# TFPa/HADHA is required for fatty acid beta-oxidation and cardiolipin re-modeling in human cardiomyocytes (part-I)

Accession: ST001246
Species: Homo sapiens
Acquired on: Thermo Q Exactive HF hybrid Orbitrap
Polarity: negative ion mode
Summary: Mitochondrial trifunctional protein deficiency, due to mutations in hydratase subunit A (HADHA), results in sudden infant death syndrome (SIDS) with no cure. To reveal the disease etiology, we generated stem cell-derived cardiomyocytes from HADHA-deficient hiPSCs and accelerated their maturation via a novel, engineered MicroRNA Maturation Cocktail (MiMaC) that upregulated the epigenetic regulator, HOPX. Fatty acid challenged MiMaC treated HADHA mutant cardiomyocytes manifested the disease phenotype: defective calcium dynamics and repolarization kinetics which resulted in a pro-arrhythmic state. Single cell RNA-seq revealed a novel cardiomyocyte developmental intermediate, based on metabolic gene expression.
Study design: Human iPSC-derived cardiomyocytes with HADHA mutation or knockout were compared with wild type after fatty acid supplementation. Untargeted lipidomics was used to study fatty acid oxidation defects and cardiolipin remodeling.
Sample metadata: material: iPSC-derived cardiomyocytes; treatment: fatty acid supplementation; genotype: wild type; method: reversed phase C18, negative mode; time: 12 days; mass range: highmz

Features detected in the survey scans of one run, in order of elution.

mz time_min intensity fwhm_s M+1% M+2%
1540.0549 4.36 4.6e4 3 70 41
1346.7086 4.36 4.2e4 3 48 -
1641.1034 4.36 2.9e4 3 - -
1387.7352 4.36 2.6e4 3 - -
1956.2817 4.36 2.3e4 2 53 -
1779.0526 4.36 2.2e4 3 - -
1614.0786 4.36 2.1e4 3 - -
1384.7402 4.36 2.1e4 3 - -
1690.0256 4.36 2.1e4 3 - -
1709.0010 4.36 1.9e4 3 - -
1435.7642 4.36 1.9e4 3 - -
1792.0636 4.36 1.7e4 2 - -
1712.0204 4.36 1.6e4 4 83 -
1296.7406 4.36 1.5e4 3 - -
1267.7305 4.36 1.5e4 2 - -
1311.7244 4.36 1.5e4 2 - -
1514.0422 4.36 1.4e4 3 63 45
1798.0102 4.36 1.4e4 1 - -
1225.9569 4.36 1.4e4 1 - -
1321.6719 4.36 2.8e4 3 - -
1556.1120 4.36 2.1e4 2 91 51
1595.0252 4.36 1.9e4 3 - -
1538.0410 4.36 1.4e4 3 - -
1651.0488 4.36 1.3e4 2 - -
1564.0603 4.37 4.2e4 3 - -
1624.0375 4.37 2.0e4 2 - -
1275.7571 4.37 1.4e4 3 - -
1730.9951 4.37 1.4e4 3 74 66
1853.0842 4.37 1.4e4 2 54 -
1554.9943 4.37 1.4e4 3 65 -
1339.7353 4.37 8.2e4 3 65 30
1389.7508 4.37 5.3e4 3 70 -
1375.7337 4.37 4.5e4 3 - -
1370.7431 4.37 4.4e4 3 - -
1571.0391 4.37 3.9e4 3 90 48
1539.0505 4.37 2.8e4 3 - -
1593.0159 4.37 2.6e4 3 - -
1754.0171 4.37 2.4e4 3 - -
1223.7614 4.37 2.1e4 5 - -
1955.2746 4.37 1.8e4 2 - -
1780.0559 4.37 1.5e4 2 - -
1651.0682 4.37 1.4e4 2 - -
1323.7152 4.37 3.5e4 3 75 35
1798.0292 4.37 1.8e4 2 82 -
1283.7028 4.37 7.3e4 3 77 -
1710.0200 4.37 2.0e4 2 78 -
1625.0282 4.37 1.6e4 3 68 -
1714.0258 4.37 1.5e4 3 - -
1247.7245 4.38 8.9e4 3 72 29
1385.7259 4.38 6.7e4 3 83 -
1715.0338 4.38 6.6e4 3 110 78
1345.7259 4.38 5.1e4 3 - -
1274.7585 4.38 5.1e4 3 - -
1776.0669 4.38 3.9e4 2 101 71
1371.7427 4.38 3.1e4 3 41 -
1594.0223 4.38 2.7e4 3 - -
1383.7366 4.38 2.3e4 3 - -
1752.0032 4.38 2.3e4 3 98 -
1361.7161 4.38 1.7e4 3 - -
1436.7623 4.38 1.4e4 3 56 -
1329.7163 4.38 4.7e4 3 63 -
1376.7359 4.38 3.3e4 3 46 -
1319.6771 4.38 3.3e4 3 - -
1230.7604 4.38 2.0e4 3 - -
1365.6951 4.38 1.9e4 3 - -
1322.6768 4.38 1.7e4 3 - -
1792.0321 4.38 1.6e4 1 - -
1348.6987 4.38 1.5e4 3 62 -
1800.0159 4.38 1.4e4 2 - -
1553.9832 4.38 1.4e4 3 - -
1366.7670 4.38 1.4e4 2 - -
1701.0627 4.38 1.4e4 3 - -
1797.0259 4.38 1.4e4 2 - -
1257.7839 4.38 4.6e4 3 82 -
1644.1015 4.38 2.0e4 1 - -
1755.0272 4.38 1.9e4 3 - -
1802.0268 4.39 2.4e4 1 88 87
1741.0408 4.39 2.0e4 1 - -
1720.0706 4.39 6.1e4 2 - -
1826.0753 4.39 5.1e4 1 84 -
1765.0521 4.39 4.0e4 1 149 -
1590.0722 4.39 3.0e4 2 69 -
1619.0234 4.39 2.7e4 1 93 -
1829.0581 4.39 2.6e4 2 71 51
1813.0651 4.39 2.2e4 2 - -
1848.0512 4.39 1.9e4 1 92 -
1898.0701 4.39 1.6e4 1 - -
1842.0439 4.39 1.5e4 2 - -
1760.0355 4.39 1.5e4 1 134 -
1508.0060 4.39 1.4e4 5 - -
1621.0503 4.40 6.2e4 2 93 -
1852.0423 4.40 4.8e4 1 95 85
1816.0703 4.40 4.4e4 2 119 71
1958.0874 4.40 2.2e4 1 95 -
1579.9905 4.40 2.1e4 2 - -
1637.0790 4.40 1.9e4 5 - -
1952.0709 4.40 1.8e4 2 129 -
1694.1272 4.40 7.2e4 1 - -
1597.0510 4.40 6.5e4 2 92 -
1691.0208 4.40 5.5e4 2 - -
1862.0736 4.40 4.3e4 2 88 80
1715.1262 4.40 4.2e4 2 71 -
1710.1049 4.40 3.6e4 2 124 -
1207.7665 4.40 3.4e4 1 72 22
1892.0548 4.40 3.3e4 2 101 83
1856.0611 4.40 2.2e4 2 - -
1732.1050 4.40 1.8e4 2 114 -
1784.0914 4.40 1.7e4 2 - -
1833.0441 4.40 1.5e4 1 - -
1775.4072 4.41 5.6e4 1 - -
1810.0552 4.41 5.1e4 4 86 -
1659.0840 4.41 3.5e4 2 - -
1218.7458 4.41 2.2e4 2 103 -
1224.7639 4.41 1.9e4 4 - -
1757.0959 4.41 3.3e4 1 - -
1695.1050 4.41 2.9e4 1 - -
1873.0773 4.41 2.7e4 2 52 -
1239.7580 4.41 2.3e4 2 67 -
1596.0464 4.41 1.9e4 2 - -
1498.9473 4.41 1.8e4 2 - -
1870.0708 4.42 8.1e4 4 - -
1214.7458 4.42 3.4e4 1 - -
1661.0936 4.42 3.2e4 2 - -
1762.1321 4.42 2.2e4 2 - -
1360.8421 4.42 1.6e4 2 - -
1532.0960 4.42 1.6e4 1 - -
1522.0351 4.42 6.8e4 5 - -
1652.0845 4.42 5.4e4 1 33 -
1773.7343 4.42 4.9e4 2 - -
1602.0501 4.42 3.3e4 2 - -
1772.5634 4.43 7.1e4 3 252 -
1772.6502 4.43 6.6e4 3 69 -
1758.1065 4.43 4.1e4 1 - -
1714.1280 4.44 6.8e4 2 - -
1523.0363 4.44 5.0e4 3 - -
1603.0519 4.44 2.4e4 3 - -
1829.0288 4.44 1.7e4 2 - -
1871.0764 4.45 8.8e4 4 63 20
1740.0788 4.45 4.9e4 3 113 -
1812.0601 4.45 4.0e4 4 - -
1480.0801 4.45 1.7e4 3 - -
1878.0960 4.45 8.5e4 2 - -
1759.1171 4.45 4.1e4 2 - -
1393.9757 4.45 3.5e4 3 - -
1854.0699 4.45 2.3e4 2 - -
1630.0362 4.45 5.0e4 2 132 -
1257.7833 4.45 4.6e4 4 - -
1893.0583 4.45 4.0e4 2 - -
1816.0662 4.46 3.7e4 2 99 58
1824.1277 4.46 2.1e4 1 81 -
1820.1001 4.46 6.5e4 2 134 75
1852.0460 4.46 2.6e4 2 - -
1479.9825 4.46 2.2e4 13 - -
1760.1036 4.46 1.9e4 1 - -
1251.7550 4.47 6.2e4 3 75 34
1763.1626 4.47 5.8e4 2 87 51
1549.0603 4.47 5.2e4 4 - -
1277.8099 4.47 4.9e4 4 67 -
1311.7788 4.47 3.5e4 2 78 24
1516.0582 4.47 2.6e4 5 - -
1394.9787 4.47 2.3e4 4 - -
1579.9997 4.47 1.9e4 6 - -
1479.0716 4.47 1.9e4 2 - -
1498.9496 4.47 1.4e4 2 85 -
1654.0688 4.47 1.3e4 2 - -
1741.0483 4.47 8.9e4 3 119 90
1533.0258 4.47 6.4e4 3 95 -
1483.0126 4.47 4.0e4 4 78 56
1735.0258 4.47 3.7e4 2 90 70
1551.0724 4.47 3.4e4 2 73 -
1733.0655 4.47 1.5e4 1 91 -
1656.0562 4.47 8.8e4 3 89 -
1540.0581 4.47 5.0e4 3 97 -
1529.0834 4.47 4.6e4 3 69 27
1555.0021 4.47 1.3e4 1 112 -
1258.7868 4.48 2.4e4 4 52 -
1639.0853 4.49 8.4e4 3 - -
1594.0180 4.49 7.1e4 3 108 -
1553.0856 4.49 6.9e4 3 86 56
1589.0629 4.49 5.6e4 4 - -
1527.0638 4.49 4.2e4 3 99 -
1669.1274 4.49 2.9e4 1 - -
1688.1339 4.49 2.5e4 3 - -
1506.9999 4.49 2.2e4 4 84 -
1690.1366 4.49 1.8e4 2 - -
1279.8161 4.49 1.5e4 3 - -
1739.1676 4.49 1.5e4 2 68 35
1666.0141 4.50 8.5e4 3 95 -
1603.0144 4.50 6.3e4 3 - -
1727.1182 4.50 5.9e4 4 33 -
1419.9902 4.50 5.1e4 4 96 59
1557.0301 4.50 4.2e4 5 - -
1531.0124 4.50 4.0e4 4 - -
1361.9235 4.50 3.4e4 3 - -
1711.0200 4.50 3.1e4 3 - -
1685.0001 4.50 2.1e4 4 - -
1395.0610 4.50 2.0e4 3 - -
1682.9874 4.50 1.9e4 3 - -
1664.1055 4.50 1.7e4 4 - -
1659.9967 4.50 1.7e4 3 88 -
1271.8586 4.50 1.6e4 3 64 42
1793.0446 4.50 1.4e4 3 - -
1246.8341 4.50 1.4e4 2 - -
1503.0643 4.50 4.3e4 3 - -
1632.0591 4.51 9.1e4 3 100 -
1604.0177 4.51 6.4e4 3 50 -
1225.7802 4.51 2.9e4 3 67 -
1681.9815 4.51 2.3e4 3 - -
1539.0466 4.51 1.3e4 3 - -
1717.0449 4.51 8.5e4 4 123 -
1834.1978 4.51 6.5e4 3 97 62
1694.0442 4.51 6.1e4 4 - -
1668.0214 4.51 5.6e4 5 - -
1771.1901 4.51 5.0e4 2 99 36
1518.0232 4.51 4.7e4 3 75 40
1715.0333 4.51 4.5e4 3 61 -
1885.2174 4.51 4.1e4 3 115 66
1360.9206 4.51 4.1e4 3 - -
1532.0159 4.51 4.0e4 4 - -
1504.0682 4.51 3.9e4 3 46 14
1856.1828 4.51 3.4e4 3 100 70
1512.0432 4.51 3.1e4 4 37 -
1712.0251 4.51 2.9e4 3 - -
1708.0018 4.51 2.7e4 3 64 46
1686.0093 4.51 2.6e4 4 97 -
1517.0614 4.51 2.6e4 5 - -
1362.9262 4.51 2.2e4 3 39 -
1570.0149 4.51 2.1e4 5 - -
1606.0467 4.51 2.0e4 5 - -
1909.2175 4.51 2.0e4 3 - -
1394.0570 4.51 1.9e4 3 - -
1683.9961 4.51 1.4e4 5 - -
1771.2095 4.51 3.6e4 2 139 51
1739.0477 4.51 1.5e4 4 - -
1692.0336 4.52 8.1e4 4 - -
1784.1847 4.52 1.3e4 3 109 55
1910.2240 4.52 1.8e4 3 89 46
1629.0356 4.52 4.1e4 3 88 -
1860.2126 4.52 4.0e4 2 98 69
1579.0080 4.52 1.9e4 4 - -
1758.1338 4.52 1.7e4 2 - -
1615.9928 4.52 1.6e4 1 - -
1714.0288 4.53 4.7e4 3 - -
1690.0174 4.53 3.4e4 6 - -
1734.1386 4.53 2.9e4 2 82 60
1882.1955 4.53 2.7e4 2 93 62
1740.0440 4.53 2.4e4 3 - -
1767.0659 4.53 2.1e4 5 - -
1713.0269 4.53 2.1e4 4 - -
1662.0016 4.53 1.7e4 4 - -
1825.0626 4.53 1.5e4 2 80 -
1705.0950 4.53 2.3e4 3 - -
1709.1291 4.54 2.9e4 3 90 59
1731.1084 4.54 1.6e4 3 - -
1759.1373 4.54 1.4e4 3 - -
1644.1272 4.54 2.3e4 1 - -
1703.0926 4.54 2.1e4 5 83 -
1810.1990 4.54 2.1e4 3 109 -
1277.7720 4.54 1.5e4 2 76 32
1833.1896 4.54 1.5e4 2 - -
1683.1052 4.54 4.2e4 3 85 48
1691.0161 4.54 2.9e4 5 - -
1626.0830 4.54 7.1e4 6 - -
1542.0756 4.54 6.3e4 4 95 -
1640.0983 4.54 4.9e4 3 - -
1664.0006 4.54 3.2e4 4 89 -
1529.0791 4.54 3.0e4 2 97 -
1619.1113 4.55 8.8e4 6 - -
1643.0180 4.55 4.7e4 4 112 -
1659.1096 4.55 4.0e4 3 - -
1565.0593 4.55 3.6e4 3 - -
1706.1043 4.55 2.0e4 3 - -
1732.1127 4.55 1.6e4 3 69 -
1812.2040 4.55 1.5e4 3 - -
1681.0978 4.55 3.2e4 3 104 -
1614.0791 4.56 7.1e4 7 - -
1642.0154 4.56 5.5e4 4 - -
1601.0757 4.56 4.9e4 7 42 -
1660.1126 4.56 4.2e4 3 67 -
1619.0199 4.56 4.2e4 2 - -
1564.0597 4.56 3.9e4 3 - -
1627.0844 4.56 3.3e4 6 - -
1653.1287 4.56 2.5e4 2 91 57
1678.0751 4.56 1.7e4 3 - -
1707.1094 4.56 1.6e4 4 - -
1608.1247 4.56 1.4e4 2 119 59
1628.0579 4.56 2.4e4 3 - -
1623.1513 4.56 1.9e4 1 - -
1639.9966 4.56 1.9e4 2 - -
1550.0501 4.57 6.5e4 3 - -
1544.0740 4.57 6.0e4 2 79 33
1618.0167 4.57 4.7e4 2 - -
1552.0522 4.57 2.7e4 2 - -
1229.7650 4.57 2.0e4 3 - -
1518.0550 4.57 1.4e4 2 - -
1265.7369 4.57 1.3e4 2 55 -
1652.0703 4.57 1.4e4 2 - -
1641.0004 4.57 1.8e4 2 - -
1227.7591 4.57 7.2e4 3 66 -
1555.0972 4.57 6.5e4 2 87 41
1583.0505 4.57 5.6e4 2 97 -
1551.0488 4.57 5.0e4 2 - -
1605.0291 4.57 3.4e4 2 85 -
1287.7812 4.57 3.1e4 3 68 36
1263.7353 4.57 2.2e4 2 73 -
1638.1025 4.57 2.1e4 2 - -
1524.0292 4.57 2.0e4 3 86 75
1662.1081 4.57 1.7e4 4 - -
1655.0621 4.57 1.6e4 6 - -
1579.0907 4.57 1.3e4 2 - -
1563.0853 4.58 4.8e4 3 - -
1538.0555 4.58 2.9e4 1 - -
1608.0386 4.58 2.5e4 2 83 -
1223.7638 4.59 7.2e4 3 70 30
1548.0557 4.59 6.0e4 5 - -
1534.0572 4.59 2.3e4 1 - -
1570.0450 4.59 2.1e4 1 133 -
1485.0636 4.59 3.9e4 2 68 36
1277.8131 4.59 2.7e4 3 76 -
1498.0894 4.59 2.5e4 2 95 -
1611.1167 4.59 2.1e4 1 - -
1604.1037 4.59 1.6e4 2 92 -
1613.1173 4.59 1.5e4 2 - -
1582.0934 4.59 1.4e4 1 - -
1635.1504 4.59 1.4e4 1 110 -
1558.1085 4.59 6.5e4 2 102 57
1529.1338 4.59 5.8e4 2 84 39
1249.7796 4.59 3.6e4 3 73 36
1641.1132 4.59 1.7e4 1 91 -
1875.3772 4.60 1.8e4 1 113 -
1670.1224 4.60 1.8e4 2 75 -
1462.0917 4.60 1.7e4 1 - -
1341.0206 4.60 1.6e4 5 103 -
1486.6124 4.60 1.5e4 4 - -
1900.8831 4.60 1.5e4 1 101 92
1648.1319 4.60 1.3e4 1 - -
1600.1355 4.60 7.3e4 5 84 49
1522.1100 4.60 7.0e4 3 87 93
1588.1186 4.60 5.6e4 3 81 -
1564.1148 4.60 4.7e4 2 82 69
1439.0607 4.60 2.6e4 2 - -
1386.9362 4.60 2.6e4 2 111 57
1861.9048 4.60 2.5e4 4 110 102
1471.1150 4.60 2.3e4 3 222 -
1508.0833 4.60 2.2e4 2 88 -
1631.1390 4.60 2.1e4 2 - -
1834.3920 4.60 1.9e4 4 145 -
1579.1457 4.60 1.8e4 3 - -
1571.1190 4.60 1.8e4 1 - -
1903.4029 4.60 1.7e4 4 83 90
1375.9101 4.60 1.5e4 1 73 -
1682.1392 4.60 1.4e4 1 117 -
1907.3806 4.60 1.4e4 1 126 -
1911.4000 4.60 1.3e4 4 - -
1404.1278 4.61 8.2e4 4 96 45
1333.0542 4.61 6.4e4 4 79 34
1486.1370 4.61 5.1e4 5 93 68
1608.1224 4.61 4.8e4 4 - -
1508.1855 4.61 4.7e4 4 97 52
1622.1404 4.61 4.3e4 4 - -
1877.9086 4.61 3.9e4 3 - -
1877.4086 4.61 3.5e4 3 - -
1628.1575 4.61 3.4e4 2 92 -
1832.8957 4.61 3.1e4 3 74 88
1374.0324 4.61 3.0e4 2 76 59
1869.9080 4.61 2.8e4 4 84 -
1870.4050 4.61 2.6e4 3 - -
1873.9039 4.61 2.5e4 4 - -
1867.3983 4.61 2.4e4 2 - -
1893.9017 4.61 2.4e4 1 - -
1791.8879 4.61 2.2e4 2 123 -
1610.1843 4.61 2.1e4 2 - -
1888.8956 4.61 2.0e4 2 135 -
1899.9077 4.61 1.8e4 2 - -
1573.1180 4.61 1.8e4 4 110 -
1498.6357 4.61 1.7e4 3 - -
1922.9140 4.61 1.7e4 1 - -
1896.9010 4.61 1.6e4 1 - -
1279.9977 4.61 1.6e4 10 - -
1497.1000 4.61 1.5e4 2 - -
1631.1245 4.61 1.5e4 2 - -
1415.0598 4.61 1.4e4 4 91 -
1207.7676 4.61 1.4e4 5 74 -
1851.4184 4.61 8.6e4 4 56 35
1458.6133 4.61 8.5e4 4 164 -
1823.4031 4.61 8.0e4 3 77 46
1786.9173 4.61 7.7e4 3 50 -
1851.9135 4.61 6.6e4 3 63 37
1623.2073 4.61 6.5e4 2 131 67
1837.9042 4.61 5.8e4 4 84 91
1787.4195 4.61 5.2e4 3 - -
1857.4258 4.61 5.1e4 3 89 72
1819.9118 4.61 4.5e4 4 76 70
1845.9054 4.61 4.2e4 4 65 48
1845.4111 4.61 3.9e4 4 81 74
1599.1342 4.61 3.3e4 4 - -
1830.4060 4.61 3.0e4 4 110 -
1890.9144 4.61 2.9e4 4 120 -
1885.9082 4.61 2.9e4 3 - -
1390.1130 4.61 2.5e4 4 - -
